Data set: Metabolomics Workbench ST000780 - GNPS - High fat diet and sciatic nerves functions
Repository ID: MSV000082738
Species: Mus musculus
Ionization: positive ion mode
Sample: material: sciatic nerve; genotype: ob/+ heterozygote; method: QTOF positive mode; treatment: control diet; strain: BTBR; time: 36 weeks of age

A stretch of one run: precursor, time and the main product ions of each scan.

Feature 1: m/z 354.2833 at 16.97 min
```
59.0515|11
87.0457|4
89.0609|2
100.1132|2
101.0966|2
103.0760|44
119.0717|3
146.8730|2
148.8899|3
163.1320|5
175.1326|29
232.9828|6
233.9852|7
293.0041|2
294.0083|7
319.2631|1
337.2305|2
337.2587|3
354.2852|100
```

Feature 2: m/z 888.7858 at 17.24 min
```
589.5187|4
689.6461|4
703.6578|100
741.4721|13
801.5397|6
828.5052|16
888.7817|36
```

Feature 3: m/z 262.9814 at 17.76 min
```
82.9990|12
98.9754|4
101.0089|25
101.9504|8
104.9929|67
105.0291|3
116.9678|2
119.0193|2
142.9763|5
143.0198|21
143.0549|29
161.0312|3
161.0668|5
162.0060|4
180.9802|10
195.0372|3
203.0356|4
203.0768|17
203.1125|15
204.9760|2
220.9710|3
262.9822|100
```

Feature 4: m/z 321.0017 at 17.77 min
```
200.9709|11
239.0004|100
242.9764|5
260.9581|5
260.9810|6
261.0234|5
262.9821|11
321.0048|37
```

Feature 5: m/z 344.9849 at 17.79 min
```
104.9929|26
180.9788|5
181.0155|22
199.0245|5
241.0700|4
262.9821|100
328.0805|12
344.9849|79
```

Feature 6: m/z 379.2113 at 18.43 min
```
98.9756|4
149.0222|6
154.9329|10
172.9430|8
196.9430|13
198.9586|4
214.9534|100
216.9506|7
220.9424|4
232.9650|6
256.9644|29
256.9996|13
257.9666|6
258.9614|44
275.0127|6
298.9544|6
319.0028|9
```

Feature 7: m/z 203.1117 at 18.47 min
```
82.9988|100
95.0610|4
96.0688|4
101.0088|94
101.9735|3
102.9695|4
111.0048|13
119.0191|9
125.0286|3
125.0712|10
143.0197|39
143.0552|77
155.0823|7
161.0325|3
161.0666|12
162.0032|4
167.0811|12
185.0903|11
203.1113|23
```

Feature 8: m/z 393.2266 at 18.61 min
```
113.0596|21
114.0639|9
149.0228|97
194.9077|21
195.0351|9
212.9183|15
214.9551|10
216.9484|63
231.9247|11
232.9803|28
234.8911|12
256.9646|34
271.9396|29
272.9435|57
290.9525|9
293.0015|9
332.8818|15
332.9244|18
332.9526|11
332.9978|28
374.9354|100
374.9708|9
```

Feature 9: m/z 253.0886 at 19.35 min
```
59.0627|43
116.9681|70
134.9782|6
195.0358|100
253.0888|10
```

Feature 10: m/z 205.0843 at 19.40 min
```
84.9975|73
98.0996|17
98.9720|13
102.9674|39
103.0056|39
118.0838|34
127.9521|12
128.9566|12
145.0172|100
145.0545|92
146.1048|13
147.0998|28
149.1008|13
163.0189|23
170.0878|29
170.1221|24
175.1174|27
186.9956|28
187.1286|21
187.9935|14
188.1033|23
190.1387|21
```

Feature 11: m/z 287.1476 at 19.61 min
```
57.0716|8
59.0625|45
95.0826|8
96.9554|8
100.1152|14
106.9658|42
113.0601|100
116.9672|36
128.9544|38
139.0053|31
150.1273|10
166.9591|11
166.9863|44
184.1684|29
214.1589|8
227.0206|21
227.0333|13
227.0514|32
252.2021|31
270.2166|62
270.2490|28
270.2814|55
```
